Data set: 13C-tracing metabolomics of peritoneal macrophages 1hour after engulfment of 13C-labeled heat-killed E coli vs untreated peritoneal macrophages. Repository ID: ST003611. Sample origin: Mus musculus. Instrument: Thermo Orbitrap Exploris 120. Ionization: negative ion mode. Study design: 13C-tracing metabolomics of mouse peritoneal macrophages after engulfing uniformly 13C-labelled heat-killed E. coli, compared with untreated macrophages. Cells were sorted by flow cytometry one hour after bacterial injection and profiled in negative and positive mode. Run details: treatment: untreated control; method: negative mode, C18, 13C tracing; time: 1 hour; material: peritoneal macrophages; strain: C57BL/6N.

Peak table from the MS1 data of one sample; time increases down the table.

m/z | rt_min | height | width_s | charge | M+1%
136.965 | 2.30 | 1.2e5 | 2 | - | -
787.532 | 2.31 | 7.0e5 | 11 | - | -
837.548 | 2.31 | 5.1e5 | 10 | - | -
256.236 | 2.31 | 4.9e5 | 38 | - | -
838.560 | 2.31 | 4.4e5 | 6 | - | -
527.254 | 2.31 | 3.0e5 | 7 | - | -
745.530 | 2.31 | 2.1e5 | 6 | - | -
314.168 | 2.31 | 2.0e5 | 2 | - | -
455.267 | 2.31 | 1.7e5 | 4 | - | -
723.498 | 2.31 | 1.7e5 | 6 | - | -
175.874 | 2.31 | 1.3e5 | 2 | - | -
743.543 | 2.31 | 4.5e5 | 22 | - | -
408.269 | 2.31 | 3.6e5 | 1 | - | -
701.533 | 2.31 | 3.5e5 | 5 | - | -
439.256 | 2.31 | 2.3e5 | 19 | - | -
203.093 | 2.31 | 2.0e5 | 14 | - | -
435.260 | 2.31 | 2.0e5 | 10 | - | -
738.541 | 2.31 | 1.7e5 | 12 | - | -
477.308 | 2.31 | 1.5e5 | 2 | - | -
325.167 | 2.31 | 1.2e5 | 2 | - | -
408.279 | 2.31 | 1.1e5 | 2 | - | -
79.957 | 2.32 | 4.0e5 | 2 | - | -
343.995 | 2.32 | 1.4e5 | 2 | - | -
178.067 | 2.32 | 1.3e5 | 3 | - | -
505.375 | 2.32 | 7.1e5 | 2 | 1 | 40
149.010 | 2.32 | 5.1e5 | 1 | - | -
166.040 | 2.32 | 5.1e5 | 1 | - | -
167.038 | 2.32 | 3.5e5 | 1 | - | -
424.274 | 2.32 | 2.5e5 | 21 | - | -
219.088 | 2.32 | 1.7e5 | 2 | - | -
563.248 | 2.32 | 1.6e5 | 3 | - | -
793.558 | 2.32 | 1.6e5 | 5 | - | -
460.355 | 2.32 | 1.4e5 | 4 | - | -
289.129 | 2.32 | 1.2e5 | 2 | - | -
881.518 | 2.32 | 5.7e5 | 2 | 1 | 65
423.074 | 2.32 | 5.4e5 | 1 | - | -
425.071 | 2.32 | 3.1e5 | 1 | - | -
315.145 | 2.32 | 1.8e5 | 6 | - | -
701.513 | 2.32 | 1.6e5 | 8 | - | -
825.539 | 2.33 | 6.2e5 | 2 | 1 | 54
91.058 | 2.33 | 5.8e5 | 1 | - | -
907.534 | 2.33 | 2.7e5 | 1 | - | -
91.170 | 2.33 | 2.4e5 | 1 | - | -
736.487 | 2.33 | 2.3e5 | 3 | - | -
672.498 | 2.33 | 2.2e5 | 8 | - | -
134.865 | 2.33 | 1.3e5 | 3 | - | -
79.957 | 2.33 | 5.3e5 | 2 | - | -
283.228 | 2.33 | 4.6e5 | 3 | - | -
369.301 | 2.33 | 1.4e5 | 2 | - | -
521.387 | 2.33 | 1.3e5 | 2 | - | -
381.260 | 2.34 | 2.4e5 | 11 | - | -
749.996 | 2.34 | 2.1e5 | 9 | - | -
470.287 | 2.34 | 2.0e5 | 4 | - | -
368.193 | 2.34 | 1.8e5 | 2 | - | -
495.442 | 2.34 | 1.5e5 | 2 | - | -
337.205 | 2.34 | 1.2e5 | 2 | - | -
871.550 | 2.34 | 5.3e5 | 2 | - | -
143.902 | 2.34 | 3.7e5 | 19 | - | -
413.291 | 2.34 | 2.2e5 | 3 | - | -
187.134 | 2.34 | 2.0e5 | 3 | - | -
767.543 | 2.34 | 1.4e5 | 2 | - | -
307.204 | 2.35 | 1.7e5 | 2 | - | -
98.025 | 2.35 | 1.5e5 | 5 | - | -
426.188 | 2.35 | 3.4e5 | 9 | - | -
389.340 | 2.35 | 2.1e5 | 5 | - | -
381.301 | 2.35 | 1.9e5 | 2 | - | -
769.558 | 2.35 | 1.8e5 | 8 | - | -
677.449 | 2.35 | 1.7e5 | 6 | - | -
867.538 | 2.35 | 1.7e5 | 1 | - | -
795.551 | 2.35 | 1.6e5 | 4 | - | -
513.356 | 2.35 | 1.5e5 | 4 | - | -
227.129 | 2.35 | 1.5e5 | 15 | - | -
66.010 | 2.35 | 1.4e5 | 2 | - | -
473.403 | 2.35 | 1.2e5 | 2 | - | -
355.286 | 2.36 | 4.1e5 | 4 | - | -
736.989 | 2.36 | 2.5e5 | 5 | - | -
611.329 | 2.36 | 2.1e5 | 21 | - | -
409.262 | 2.36 | 2.0e5 | 18 | - | -
325.167 | 2.36 | 1.7e5 | 3 | - | -
175.874 | 2.36 | 1.5e5 | 3 | - | -
369.265 | 2.36 | 1.4e5 | 4 | - | -
729.564 | 2.36 | 2.0e5 | 3 | - | -
551.363 | 2.36 | 2.0e5 | 33 | - | -
385.296 | 2.36 | 1.9e5 | 5 | - | -
727.548 | 2.36 | 1.1e5 | 2 | - | -
749.533 | 2.37 | 9.2e5 | 19 | - | -
736.529 | 2.37 | 2.9e5 | 3 | - | -
390.329 | 2.37 | 2.5e5 | 9 | - | -
211.170 | 2.37 | 2.1e5 | 2 | - | -
541.466 | 2.37 | 1.9e5 | 2 | - | -
441.359 | 2.37 | 1.8e5 | 2 | - | -
111.929 | 2.37 | 1.8e5 | 9 | - | -
183.012 | 2.37 | 1.7e5 | 6 | - | -
589.469 | 2.37 | 1.5e5 | 5 | - | -
805.579 | 2.37 | 1.4e5 | 3 | - | -
160.038 | 2.37 | 1.1e5 | 2 | - | -
166.994 | 2.37 | 7.7e5 | 47 | - | -
751.548 | 2.37 | 7.2e5 | 23 | - | -
241.217 | 2.37 | 3.5e5 | 4 | - | -
313.275 | 2.37 | 3.3e5 | 2 | - | -
534.354 | 2.37 | 3.0e5 | 15 | - | -
173.082 | 2.37 | 2.7e5 | 4 | - | -
411.234 | 2.37 | 1.8e5 | 9 | - | -
257.140 | 2.37 | 1.8e5 | 16 | - | -
229.145 | 2.37 | 1.2e5 | 5 | - | -
367.285 | 2.37 | 4.8e5 | 2 | - | -
801.538 | 2.37 | 4.6e5 | 2 | - | -
342.173 | 2.37 | 3.5e5 | 12 | - | -
287.114 | 2.37 | 2.4e5 | 9 | - | -
227.015 | 2.37 | 2.2e5 | 22 | - | -
217.108 | 2.37 | 1.8e5 | 12 | - | -
337.185 | 2.37 | 1.6e5 | 17 | - | -
767.543 | 2.37 | 1.6e5 | 4 | - | -
465.271 | 2.37 | 1.5e5 | 2 | - | -
724.988 | 2.37 | 1.4e5 | 2 | - | -
239.060 | 2.37 | 1.4e5 | 5 | - | -
100.934 | 2.37 | 1.3e5 | 2 | - | -
393.296 | 2.37 | 1.1e5 | 2 | - | -
298.156 | 2.38 | 9.4e5 | 49 | - | -
871.549 | 2.38 | 8.7e5 | 2 | 1 | 80
313.165 | 2.38 | 7.6e5 | 45 | 1 | 26
87.009 | 2.38 | 6.9e5 | 9 | - | -
88.391 | 2.38 | 3.4e5 | 1 | - | -
673.481 | 2.38 | 2.6e5 | 9 | - | -
561.438 | 2.38 | 2.5e5 | 12 | - | -
250.145 | 2.38 | 2.3e5 | 1 | - | -
539.326 | 2.38 | 2.1e5 | 15 | - | -
756.518 | 2.38 | 1.8e5 | 2 | - | -
95.392 | 2.38 | 1.7e5 | 1 | - | -
136.965 | 2.38 | 1.3e5 | 2 | - | -
95.280 | 2.38 | 3.8e5 | 1 | - | -
279.164 | 2.38 | 1.8e5 | 25 | - | -
156.945 | 2.38 | 1.7e5 | 3 | - | -
129.056 | 2.39 | 9.1e5 | 3 | - | -
98.171 | 2.39 | 2.8e5 | 2 | - | -
406.307 | 2.39 | 1.4e5 | 2 | - | -
803.580 | 2.39 | 1.3e5 | 4 | - | -
761.560 | 2.39 | 1.1e5 | 3 | - | -
472.258 | 2.39 | 1.7e5 | 5 | - | -
401.141 | 2.40 | 2.8e5 | 6 | - | -
330.292 | 2.40 | 2.8e5 | 18 | - | -
777.564 | 2.40 | 2.8e5 | 10 | - | -
827.554 | 2.40 | 1.6e5 | 2 | - | -
538.388 | 2.40 | 1.6e5 | 2 | - | -
607.444 | 2.40 | 4.9e5 | 1 | - | -
754.503 | 2.40 | 4.5e5 | 2 | 1 | 36
768.554 | 2.40 | 3.5e5 | 9 | - | -
118.918 | 2.40 | 2.8e5 | 10 | - | -
487.346 | 2.40 | 2.7e5 | 9 | - | -
699.497 | 2.40 | 2.0e5 | 19 | - | -
337.234 | 2.40 | 1.9e5 | 4 | - | -
367.272 | 2.40 | 1.5e5 | 2 | - | -
289.129 | 2.40 | 1.5e5 | 2 | - | -
329.161 | 2.40 | 1.4e5 | 5 | - | -
327.164 | 2.40 | 1.2e5 | 2 | - | -
673.563 | 2.41 | 5.4e5 | 2 | 1 | 67
313.175 | 2.41 | 2.7e5 | 7 | - | -
749.494 | 2.41 | 2.1e5 | 11 | - | -
736.487 | 2.41 | 2.0e5 | 6 | - | -
565.342 | 2.41 | 1.6e5 | 1 | - | -
431.320 | 2.41 | 1.5e5 | 6 | - | -
345.168 | 2.41 | 1.4e5 | 6 | - | -
389.255 | 2.41 | 1.3e5 | 5 | - | -
79.957 | 2.41 | 4.9e5 | 3 | - | -
337.143 | 2.41 | 3.8e5 | 1 | - | -
117.056 | 2.41 | 3.8e5 | 15 | - | -
580.339 | 2.41 | 3.6e5 | 1 | - | -
328.184 | 2.41 | 1.9e5 | 13 | - | -
243.160 | 2.41 | 1.6e5 | 19 | - | -
241.145 | 2.41 | 1.2e5 | 3 | - | -
361.187 | 2.41 | 6.0e5 | 2 | - | -
301.166 | 2.41 | 5.1e5 | 2 | - | -
909.550 | 2.41 | 4.1e5 | 2 | 1 | 58
794.546 | 2.41 | 2.0e5 | 6 | - | -
134.897 | 2.41 | 1.4e5 | 2 | - | -
331.140 | 2.41 | 1.2e5 | 2 | - | -
847.550 | 2.42 | 4.4e5 | 2 | 1 | 48
425.328 | 2.42 | 4.3e5 | 2 | - | -
627.539 | 2.42 | 3.7e5 | 2 | - | -
741.527 | 2.42 | 2.8e5 | 7 | - | -
379.244 | 2.42 | 2.7e5 | 16 | - | -
612.386 | 2.42 | 2.1e5 | 15 | - | -
557.334 | 2.42 | 1.9e5 | 1 | - | -
538.377 | 2.42 | 1.9e5 | 6 | - | -
603.448 | 2.42 | 1.8e5 | 3 | - | -
793.558 | 2.42 | 1.7e5 | 3 | - | -
403.138 | 2.42 | 1.3e5 | 3 | - | -
439.256 | 2.42 | 1.1e5 | 4 | - | -
371.317 | 2.42 | 4.5e5 | 1 | - | -
807.502 | 2.42 | 2.9e5 | 2 | 1 | 41
231.087 | 2.42 | 2.4e5 | 13 | - | -
842.591 | 2.42 | 2.0e5 | 4 | - | -
435.260 | 2.42 | 2.0e5 | 2 | - | -
368.219 | 2.42 | 2.0e5 | 4 | - | -
563.248 | 2.42 | 1.9e5 | 15 | - | -
819.496 | 2.42 | 1.5e5 | 19 | - | -
271.192 | 2.42 | 1.4e5 | 5 | - | -
127.076 | 2.42 | 1.4e5 | 2 | - | -
174.049 | 2.42 | 1.1e5 | 2 | - | -
129.056 | 2.43 | 8.6e5 | 1 | - | -
79.957 | 2.43 | 4.5e5 | 2 | - | -
433.336 | 2.43 | 2.2e5 | 5 | - | -
399.275 | 2.43 | 1.3e5 | 3 | - | -
389.288 | 2.43 | 3.6e5 | 4 | - | -
242.176 | 2.43 | 2.0e5 | 22 | - | -
169.087 | 2.43 | 1.7e5 | 4 | - | -
125.061 | 2.43 | 1.6e5 | 2 | - | -
397.333 | 2.43 | 1.5e5 | 4 | - | -
122.976 | 2.43 | 1.4e5 | 5 | - | -
470.286 | 2.43 | 1.4e5 | 3 | - | -
721.501 | 2.43 | 1.3e5 | 2 | - | -
136.965 | 2.43 | 1.2e5 | 6 | - | -
194.049 | 2.43 | 1.1e5 | 2 | - | -
444.245 | 2.44 | 6.9e5 | 27 | - | -
776.561 | 2.44 | 4.5e5 | 15 | - | -
397.254 | 2.44 | 4.0e5 | 21 | - | -
255.088 | 2.44 | 3.8e5 | 5 | - | -
789.613 | 2.44 | 1.3e5 | 3 | - | -
389.273 | 2.44 | 3.1e5 | 5 | - | -
307.205 | 2.44 | 2.3e5 | 3 | - | -
501.398 | 2.44 | 2.2e5 | 18 | - | -
403.325 | 2.44 | 1.6e5 | 3 | - | -
321.211 | 2.44 | 1.2e5 | 4 | - | -
777.538 | 2.45 | 4.0e5 | 2 | 1 | 57
601.524 | 2.45 | 3.5e5 | 2 | 1 | 50
85.725 | 2.45 | 2.7e5 | 2 | - | -
325.275 | 2.45 | 1.9e5 | 2 | - | -
301.129 | 2.45 | 1.8e5 | 8 | - | -
757.502 | 2.45 | 1.2e5 | 3 | - | -
299.202 | 2.45 | 5.3e5 | 1 | - | -
241.072 | 2.45 | 3.3e5 | 10 | - | -
599.508 | 2.45 | 2.5e5 | 1 | - | -
217.108 | 2.45 | 2.2e5 | 18 | - | -
489.362 | 2.45 | 1.8e5 | 5 | - | -
633.459 | 2.45 | 1.6e5 | 5 | - | -
590.339 | 2.45 | 1.5e5 | 5 | - | -
577.433 | 2.45 | 1.3e5 | 2 | - | -
185.155 | 2.45 | 1.2e5 | 6 | - | -
762.538 | 2.45 | 1.1e5 | 3 | - | -
406.307 | 2.45 | 1.1e5 | 2 | - | -
243.087 | 2.46 | 2.8e5 | 7 | - | -
629.497 | 2.46 | 2.8e5 | 1 | - | -
389.282 | 2.46 | 2.4e5 | 5 | - | -
126.905 | 2.46 | 2.3e5 | 3 | - | -
84.009 | 2.46 | 2.1e5 | 15 | - | -
405.286 | 2.46 | 1.9e5 | 6 | - | -
368.193 | 2.46 | 1.7e5 | 2 | - | -
512.290 | 2.46 | 1.5e5 | 2 | - | -
419.152 | 2.46 | 1.5e5 | 4 | - | -
628.542 | 2.46 | 1.0e5 | 3 | - | -
533.352 | 2.46 | 8.6e5 | 52 | - | -
555.482 | 2.46 | 4.0e5 | 2 | - | -
873.565 | 2.46 | 4.0e5 | 2 | 1 | 62
332.174 | 2.46 | 2.3e5 | 4 | - | -
737.493 | 2.46 | 1.8e5 | 4 | - | -
886.552 | 2.46 | 1.7e5 | 3 | - | -
449.328 | 2.46 | 1.7e5 | 1 | - | -
669.298 | 2.46 | 1.5e5 | 4 | - | -
390.294 | 2.46 | 1.3e5 | 3 | - | -
533.420 | 2.46 | 1.2e5 | 2 | - | -
723.498 | 2.46 | 1.1e5 | 3 | - | -
297.280 | 2.46 | 2.2e5 | 2 | - | -
187.134 | 2.46 | 1.9e5 | 7 | - | -
795.551 | 2.46 | 1.6e5 | 8 | - | -
129.056 | 2.47 | 8.4e5 | 13 | - | -
79.957 | 2.47 | 5.1e5 | 2 | - | -
367.270 | 2.47 | 2.7e5 | 10 | - | -
383.280 | 2.47 | 1.7e5 | 8 | - | -
112.052 | 2.47 | 1.3e5 | 2 | - | -
309.174 | 2.47 | 3.6e5 | 22 | - | -
411.348 | 2.47 | 2.0e5 | 3 | - | -
66.010 | 2.47 | 1.6e5 | 5 | - | -
442.266 | 2.47 | 1.4e5 | 4 | - | -
95.504 | 2.47 | 1.3e5 | 1 | - | -
113.989 | 2.47 | 1.1e5 | 2 | - | -
211.134 | 2.47 | 1.1e5 | 1 | - | -
515.282 | 2.47 | 9.7e4 | 1 | - | -
227.202 | 2.48 | 8.3e5 | 3 | 1 | 13
721.481 | 2.48 | 1.3e5 | 2 | - | -
389.288 | 2.48 | 4.1e5 | 3 | - | -
178.067 | 2.48 | 2.7e5 | 4 | - | -
426.188 | 2.48 | 2.5e5 | 5 | - | -
431.320 | 2.48 | 1.3e5 | 3 | - | -
155.035 | 2.48 | 1.2e5 | 3 | - | -
775.550 | 2.49 | 4.3e5 | 5 | - | -
371.317 | 2.49 | 2.6e5 | 1 | - | -
111.929 | 2.49 | 2.0e5 | 17 | - | -
558.500 | 2.49 | 1.7e5 | 2 | - | -
259.082 | 2.49 | 1.4e5 | 12 | - | -
83.050 | 2.49 | 1.2e5 | 4 | - | -
305.216 | 2.49 | 1.1e5 | 4 | - | -
317.225 | 2.49 | 1.4e5 | 2 | - | -
283.119 | 2.49 | 9.8e4 | 1 | - | -
603.448 | 2.50 | 1.5e5 | 3 | - | -
175.061 | 2.50 | 1.0e5 | 3 | - | -
301.217 | 2.50 | 3.7e5 | 2 | - | -
792.554 | 2.50 | 2.4e5 | 17 | - | -
114.020 | 2.50 | 1.6e5 | 3 | - | -
183.012 | 2.50 | 1.4e5 | 15 | - | -
277.051 | 2.50 | 1.3e5 | 2 | - | -
453.359 | 2.50 | 1.2e5 | 2 | - | -
470.287 | 2.50 | 1.2e5 | 2 | - | -
157.051 | 2.50 | 7.5e5 | 30 | - | -
446.242 | 2.50 | 3.1e5 | 7 | - | -
413.327 | 2.50 | 2.9e5 | 3 | - | -
367.272 | 2.50 | 1.8e5 | 3 | - | -
255.124 | 2.50 | 1.2e5 | 11 | - | -
271.192 | 2.50 | 9.5e4 | 2 | - | -
239.060 | 2.51 | 9.3e5 | 2 | - | -
497.093 | 2.51 | 3.2e5 | 1 | - | -
367.358 | 2.51 | 3.2e5 | 6 | - | -
223.028 | 2.51 | 2.8e5 | 2 | - | -
389.274 | 2.51 | 2.6e5 | 2 | - | -
317.161 | 2.51 | 1.6e5 | 9 | - | -
381.260 | 2.51 | 1.4e5 | 6 | - | -
331.140 | 2.51 | 1.2e5 | 5 | - | -
287.150 | 2.51 | 9.8e4 | 1 | - | -
779.570 | 2.51 | 9.6e4 | 2 | - | -
397.333 | 2.51 | 3.3e5 | 2 | - | -
395.317 | 2.51 | 2.1e5 | 2 | - | -
460.355 | 2.51 | 1.7e5 | 19 | - | -
229.145 | 2.51 | 1.6e5 | 12 | - | -
72.993 | 2.51 | 1.5e5 | 4 | - | -
738.507 | 2.51 | 1.5e5 | 4 | - | -
289.129 | 2.51 | 1.3e5 | 2 | - | -
285.134 | 2.51 | 1.2e5 | 5 | - | -
160.937 | 2.51 | 1.1e5 | 2 | - | -
383.317 | 2.52 | 8.3e5 | 2 | 1 | 33
129.019 | 2.52 | 7.7e5 | 22 | - | -
564.345 | 2.52 | 5.9e5 | 2 | 1 | 42
871.534 | 2.52 | 4.0e5 | 2 | 1 | 46
341.270 | 2.52 | 3.5e5 | 2 | - | -
285.244 | 2.52 | 3.2e5 | 2 | - | -
408.269 | 2.52 | 2.7e5 | 4 | - | -
747.566 | 2.52 | 2.5e5 | 10 | - | -
315.181 | 2.52 | 1.7e5 | 13 | - | -
390.294 | 2.52 | 1.4e5 | 4 | - | -
729.564 | 2.52 | 1.1e5 | 2 | - | -
805.580 | 2.52 | 1.1e5 | 2 | - | -
294.183 | 2.52 | 1.0e5 | 3 | - | -
392.284 | 2.52 | 2.9e5 | 37 | - | -
110.976 | 2.52 | 2.4e5 | 42 | - | -
614.563 | 2.52 | 2.4e5 | 16 | - | -
489.362 | 2.52 | 2.0e5 | 14 | - | -
736.488 | 2.52 | 1.9e5 | 3 | 2 | 74
764.557 | 2.52 | 1.7e5 | 5 | - | -
513.355 | 2.52 | 1.5e5 | 4 | - | -
688.581 | 2.52 | 1.3e5 | 1 | - | -
447.351 | 2.52 | 1.3e5 | 7 | - | -
817.579 | 2.52 | 1.2e5 | 4 | - | -
122.976 | 2.52 | 1.2e5 | 4 | - | -
756.518 | 2.53 | 3.7e5 | 2 | 1 | 50
271.119 | 2.53 | 2.4e5 | 11 | - | -
185.075 | 2.53 | 1.7e5 | 1 | - | -
821.567 | 2.53 | 1.5e5 | 3 | - | -
481.331 | 2.53 | 1.4e5 | 5 | - | -
763.588 | 2.53 | 1.3e5 | 8 | - | -
100.934 | 2.53 | 1.2e5 | 3 | - | -
389.335 | 2.53 | 2.3e5 | 21 | - | -
538.377 | 2.53 | 2.2e5 | 12 | - | -
309.153 | 2.53 | 1.9e5 | 35 | - | -
201.113 | 2.53 | 1.9e5 | 5 | - | -
579.358 | 2.53 | 1.7e5 | 12 | - | -
375.267 | 2.53 | 1.6e5 | 1 | - | -
215.165 | 2.53 | 1.2e5 | 5 | - | -
847.627 | 2.53 | 1.2e5 | 2 | - | -
389.287 | 2.54 | 3.7e5 | 2 | - | -
669.586 | 2.54 | 1.8e5 | 1 | - | -
315.145 | 2.54 | 1.7e5 | 13 | - | -
136.965 | 2.54 | 1.3e5 | 2 | - | -
65.014 | 2.54 | 1.2e5 | 2 | - | -
278.188 | 2.54 | 1.2e5 | 2 | - | -
470.286 | 2.54 | 1.2e5 | 2 | - | -
187.098 | 2.55 | 6.6e5 | 2 | - | -
586.532 | 2.55 | 3.8e5 | 18 | - | -
117.933 | 2.55 | 1.4e5 | 4 | - | -
786.508 | 2.55 | 6.2e5 | 2 | 1 | 53
611.384 | 2.55 | 4.5e5 | 29 | - | -
299.149 | 2.55 | 3.7e5 | 50 | - | -
451.325 | 2.55 | 2.3e5 | 20 | - | -
249.078 | 2.55 | 1.9e5 | 28 | - | -
212.979 | 2.55 | 1.8e5 | 2 | - | -
724.528 | 2.55 | 1.8e5 | 3 | - | -
155.071 | 2.55 | 1.5e5 | 4 | - | -
199.134 | 2.55 | 1.5e5 | 4 | - | -
526.203 | 2.55 | 1.2e5 | 5 | - | -
160.937 | 2.55 | 1.2e5 | 2 | - | -
185.046 | 2.55 | 1.2e5 | 2 | - | -
187.134 | 2.55 | 1.2e5 | 4 | - | -
79.957 | 2.55 | 4.0e5 | 2 | - | -
277.217 | 2.55 | 2.6e5 | 3 | - | -
203.056 | 2.55 | 1.4e5 | 2 | - | -
790.538 | 2.55 | 1.3e5 | 2 | - | -
241.145 | 2.55 | 9.4e4 | 2 | - | -
404.292 | 2.56 | 1.5e5 | 2 | - | -
793.558 | 2.56 | 1.1e5 | 4 | - | -
715.512 | 2.56 | 9.5e4 | 2 | - | -
313.275 | 2.56 | 1.4e5 | 8 | - | -
449.328 | 2.56 | 1.2e5 | 1 | - | -
390.329 | 2.57 | 2.1e5 | 9 | - | -
